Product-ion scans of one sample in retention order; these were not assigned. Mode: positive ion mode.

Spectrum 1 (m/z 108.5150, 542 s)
[108.0812, 100]
[108.0522, 77]

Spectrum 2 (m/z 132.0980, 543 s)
[132.1013, 100]
[111.0204, 31]
[110.0210, 26]
[118.9572, 21]
[86.1085, 19]
[126.9678, 18]
[115.9606, 15]
[116.9714, 10]

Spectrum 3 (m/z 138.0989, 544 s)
[138.0966, 100]
[80.9486, 47]
[122.1126, 38]
[124.8315, 15]

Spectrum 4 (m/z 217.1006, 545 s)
[217.1042, 100]
[90.9757, 13]
[158.0963, 11]
[176.0748, 10]
[142.1277, 8]

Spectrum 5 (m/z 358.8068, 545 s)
[190.9017, 100]
[208.9130, 23]
[240.9853, 16]
[227.9898, 16]
[191.8953, 15]
[223.1280, 15]
[303.1939, 10]
[295.3473, 3]

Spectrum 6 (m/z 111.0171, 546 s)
[110.0701, 100]
[111.0658, 55]
[111.0957, 21]
[110.0545, 21]
[110.8603, 10]

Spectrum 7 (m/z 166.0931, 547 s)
[166.0918, 100]
[125.0873, 18]
[149.0674, 10]

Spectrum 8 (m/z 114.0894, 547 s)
[114.0901, 100]
[113.0981, 18]

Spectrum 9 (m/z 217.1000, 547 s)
[217.1028, 100]
[80.9475, 21]
[179.1064, 13]
[161.1023, 8]
[198.9940, 8]
[133.9288, 7]

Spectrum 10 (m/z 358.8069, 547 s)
[208.9138, 100]
[190.9007, 89]
[210.9138, 48]
[357.1769, 36]
[221.9769, 30]
[242.8382, 25]
[357.2546, 25]
[357.2871, 19]
[311.1698, 18]

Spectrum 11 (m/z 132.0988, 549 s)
[117.5194, 100]
[99.5092, 86]
[108.5180, 76]
[86.0955, 69]

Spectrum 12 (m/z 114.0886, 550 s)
[114.0901, 100]
[113.0686, 27]

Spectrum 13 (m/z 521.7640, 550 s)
[190.9012, 100]
[459.7406, 19]
[306.8403, 17]
[223.0612, 16]
[290.8156, 15]
[483.6843, 12]
[186.0628, 12]
[284.9520, 11]
[187.9303, 11]
[384.7693, 9]
[175.0379, 9]
[189.9378, 9]
[262.8306, 7]

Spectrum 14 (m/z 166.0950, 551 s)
[166.0960, 100]
[124.0866, 70]
[125.0803, 34]
[125.0984, 20]
[161.0914, 11]

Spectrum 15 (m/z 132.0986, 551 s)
[132.0995, 100]
[86.0955, 77]
[111.0188, 6]

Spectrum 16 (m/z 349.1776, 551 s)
[96.0113, 100]
[254.0792, 83]
[288.0336, 65]
[282.8222, 63]

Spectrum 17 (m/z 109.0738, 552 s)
[109.0756, 100]
[109.1031, 18]

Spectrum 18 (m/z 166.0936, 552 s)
[166.0958, 100]
[138.1272, 15]
[148.0879, 14]
[124.0863, 8]
[125.0798, 8]
[126.1326, 2]

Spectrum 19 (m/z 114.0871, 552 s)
[114.0910, 100]
[102.2402, 9]
[96.0800, 8]

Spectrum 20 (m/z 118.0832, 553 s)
[118.0845, 100]
[117.0639, 20]
[118.1187, 16]

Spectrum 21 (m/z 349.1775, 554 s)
[349.1795, 100]
[327.9104, 10]
[216.0953, 4]
[248.7948, 3]

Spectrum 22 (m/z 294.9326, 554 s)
[226.9476, 100]
[227.0798, 95]
[90.9743, 80]
[169.0530, 54]
[161.0187, 34]
[270.9785, 31]
[293.0976, 28]

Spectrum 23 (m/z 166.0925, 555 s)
[124.0859, 100]
[80.9483, 18]
[139.0994, 16]
[149.0688, 16]
[83.0595, 13]
[126.0652, 11]

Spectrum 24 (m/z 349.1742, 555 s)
[162.9135, 100]
[238.1086, 89]
[347.1544, 89]
[347.1817, 79]
[307.1911, 52]
[321.7886, 25]

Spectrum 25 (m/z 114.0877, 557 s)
[114.0916, 100]
[113.0713, 19]
[114.1738, 9]
[114.2205, 5]

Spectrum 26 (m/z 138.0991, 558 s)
[138.1024, 100]
[135.9692, 17]
[115.9599, 14]
[119.9570, 14]

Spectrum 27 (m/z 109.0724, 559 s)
[109.0756, 100]
[106.0145, 26]
[103.4404, 25]
[90.5113, 20]

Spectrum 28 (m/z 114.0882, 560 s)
[114.0913, 100]
[96.0782, 16]

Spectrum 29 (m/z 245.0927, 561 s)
[245.0962, 100]
[124.0846, 43]
[199.0968, 15]
[199.1316, 12]
[229.1414, 9]

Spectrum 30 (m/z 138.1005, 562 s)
[138.1006, 100]
[99.0917, 22]
[80.9471, 20]
[122.0909, 3]

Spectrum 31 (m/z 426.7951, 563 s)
[90.9767, 100]
[384.9594, 32]
[206.9101, 30]
[425.2867, 27]
[384.7800, 20]
[322.8756, 15]
[413.0704, 5]

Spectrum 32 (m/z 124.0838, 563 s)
[124.0862, 100]
[105.9513, 1]

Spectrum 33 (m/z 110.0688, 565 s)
[99.5125, 100]

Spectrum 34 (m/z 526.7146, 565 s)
[190.9017, 100]
[358.9935, 43]
[208.9154, 30]
[192.9047, 28]
[324.2631, 28]
[191.8992, 25]
[96.9199, 24]
[478.8983, 24]
[264.0930, 23]
[224.9274, 22]
[133.0836, 19]
[342.8391, 17]
[216.9227, 17]
[486.9908, 13]
[468.3579, 12]
[478.9786, 4]

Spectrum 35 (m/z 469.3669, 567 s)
[209.9621, 100]
[287.1817, 84]
[132.1027, 82]
[301.8994, 54]
[300.7895, 52]
[399.9672, 41]
[315.0201, 39]
[467.3701, 36]
[350.9732, 29]
[442.7573, 24]
[449.0667, 17]
[210.0000, 16]
[209.8707, 14]
[284.8048, 14]

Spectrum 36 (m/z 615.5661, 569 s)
[397.3875, 100]
[613.3426, 100]
[132.9902, 99]
[402.3331, 97]
[208.9051, 91]
[263.8633, 85]
[566.9309, 83]
[162.9084, 76]
[559.5121, 76]
[536.9678, 71]
[343.2211, 70]
[613.4359, 65]
[502.7582, 57]
[172.9803, 51]
[250.8978, 48]
[402.8059, 41]
[449.1437, 41]
[288.8307, 37]

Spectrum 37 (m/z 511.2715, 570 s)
[142.9370, 100]
[511.2743, 21]
[120.0761, 17]
[160.9516, 14]
[470.3808, 13]
[428.7986, 13]
[468.8794, 12]
[308.1270, 11]
[308.8069, 10]
[465.7772, 10]
[394.9527, 9]
[344.9438, 9]
[390.8727, 8]
[216.9158, 8]
[158.9708, 7]
[172.0809, 7]
[469.3766, 6]
[344.9881, 6]
[284.8089, 6]

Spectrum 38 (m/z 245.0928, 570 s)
[245.0963, 100]
[227.1273, 24]
[124.0897, 23]
[179.9747, 23]
[224.8859, 20]
[186.9957, 18]
[158.9591, 18]
[80.9475, 17]
[176.0219, 16]
[185.0229, 13]
[229.0954, 4]

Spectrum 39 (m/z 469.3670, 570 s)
[467.2534, 100]
[192.0660, 98]
[173.0753, 91]
[115.9617, 82]
[287.1766, 66]
[190.9035, 63]
[440.9922, 54]
[449.3783, 47]
[381.0154, 40]
[287.3041, 16]
[184.1352, 12]

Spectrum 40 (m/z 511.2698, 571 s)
[142.9376, 100]
[511.2772, 47]
[469.3765, 36]
[160.9515, 15]
[274.9563, 13]
[420.9602, 12]
[288.8306, 12]
[409.7988, 11]
[375.8925, 11]
[280.1180, 10]
[470.3764, 10]
[344.1735, 9]
[295.9301, 9]
[471.3819, 9]
[184.8901, 8]
[263.1176, 8]
[469.3316, 7]
[432.7694, 6]
[389.0095, 4]

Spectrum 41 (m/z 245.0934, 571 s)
[107.9678, 100]
[124.0860, 80]
[158.9588, 61]
[125.9743, 47]

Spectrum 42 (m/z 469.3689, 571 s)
[430.9561, 100]
[171.1378, 80]
[299.1202, 70]
[420.7939, 57]
[113.0587, 52]
[357.1499, 52]
[264.9871, 51]
[218.0951, 49]
[421.7841, 49]
[467.3561, 45]
[195.0562, 40]
[129.9855, 35]
[210.0355, 20]

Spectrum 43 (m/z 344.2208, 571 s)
[327.1999, 100]
[239.1613, 55]
[175.9538, 54]
[207.1104, 41]
[297.1663, 34]
[218.9128, 24]
[165.1769, 12]
[107.0648, 6]

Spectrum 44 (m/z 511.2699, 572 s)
[142.9381, 100]
[465.7806, 13]
[216.9215, 12]
[440.7318, 12]
[160.9559, 11]
[140.9707, 10]
[160.9192, 9]
[373.2358, 9]
[385.2237, 9]
[144.9324, 8]
[384.8443, 8]
[206.8747, 7]
[282.8177, 7]
[263.8656, 6]
[260.8703, 6]
[472.3817, 6]
[310.8263, 6]
[466.9559, 6]
[470.3758, 5]
[361.2044, 5]
[469.3531, 4]
[80.9465, 3]

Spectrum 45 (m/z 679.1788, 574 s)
[142.9387, 100]
[511.2810, 96]
[512.3001, 63]
[264.8493, 51]
[282.8581, 44]
[143.9335, 43]
[369.3589, 33]
[496.3342, 31]
[529.2700, 29]
[160.9573, 29]
[328.8662, 28]
[164.9139, 27]
[266.8364, 27]
[496.2790, 26]
[158.9740, 26]
[352.8538, 26]
[206.8915, 25]
[310.8471, 25]
[190.8891, 24]
[255.1534, 22]
[294.8878, 21]
[361.1486, 21]
[216.9203, 21]
[285.8120, 21]
[509.9501, 20]
[281.2400, 20]
[663.4572, 20]
[339.2549, 19]

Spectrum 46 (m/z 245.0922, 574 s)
[204.9707, 100]
[197.9857, 76]
[202.1268, 73]
[124.0847, 65]

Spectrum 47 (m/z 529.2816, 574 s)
[142.9390, 100]
[511.2870, 84]
[512.2792, 64]
[513.2796, 48]
[527.2556, 43]
[160.9471, 39]
[226.9487, 30]
[178.9581, 22]
[190.0425, 18]
[158.9632, 17]
[80.9472, 16]
[360.8891, 15]
[391.2918, 15]
[362.9333, 15]
[457.8884, 15]
[324.8085, 13]
[311.0316, 13]
[190.8998, 11]
[417.2325, 11]
[144.9348, 8]
[122.1146, 6]

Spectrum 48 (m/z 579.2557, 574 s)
[164.9198, 100]
[166.9138, 24]
[210.9269, 22]
[577.5182, 21]
[249.0898, 17]
[250.1843, 15]
[142.9393, 14]
[417.2421, 13]
[237.0640, 11]
[242.0044, 10]
[355.3243, 10]
[529.2901, 9]
[282.2833, 9]
[576.4843, 9]
[323.2964, 7]
[526.8181, 7]
[310.8382, 7]

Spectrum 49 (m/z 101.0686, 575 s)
[101.0697, 100]
[100.0767, 18]
[101.0933, 14]

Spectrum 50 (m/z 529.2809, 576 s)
[142.9361, 100]
[511.2813, 64]
[144.9334, 24]
[512.2918, 22]
[529.2798, 14]
[422.9656, 11]
[518.7092, 10]
[513.2715, 9]
[160.9687, 9]
[512.3289, 8]
[512.6637, 8]
[527.4124, 8]
[362.9240, 7]
[380.1163, 7]
[527.4457, 7]
[192.9028, 7]
[158.9105, 7]
[320.8516, 6]
[377.2551, 5]
[527.2410, 5]
[527.2714, 4]
[524.9289, 4]
[487.3463, 3]

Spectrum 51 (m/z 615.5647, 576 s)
[340.8448, 100]
[323.8110, 93]
[269.9691, 92]
[613.5731, 90]
[548.9879, 85]
[90.9751, 84]
[255.0671, 75]
[346.1652, 70]
[460.1535, 66]
[585.6152, 63]
[218.0488, 60]
[385.8276, 55]
[307.2255, 52]
[526.0236, 50]
[428.7784, 43]
[380.8136, 39]
[528.6791, 24]

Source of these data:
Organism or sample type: Homo sapiens
Mass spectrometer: maXis
Study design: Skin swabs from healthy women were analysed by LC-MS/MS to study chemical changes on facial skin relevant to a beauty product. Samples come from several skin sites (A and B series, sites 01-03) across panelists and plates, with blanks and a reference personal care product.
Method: C18 reverse phase, ESI positive, maXis
Extract: ethanol-water 1:1
Clinical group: healthy
Material: facial skin swab
Title: Shiseido skin samples
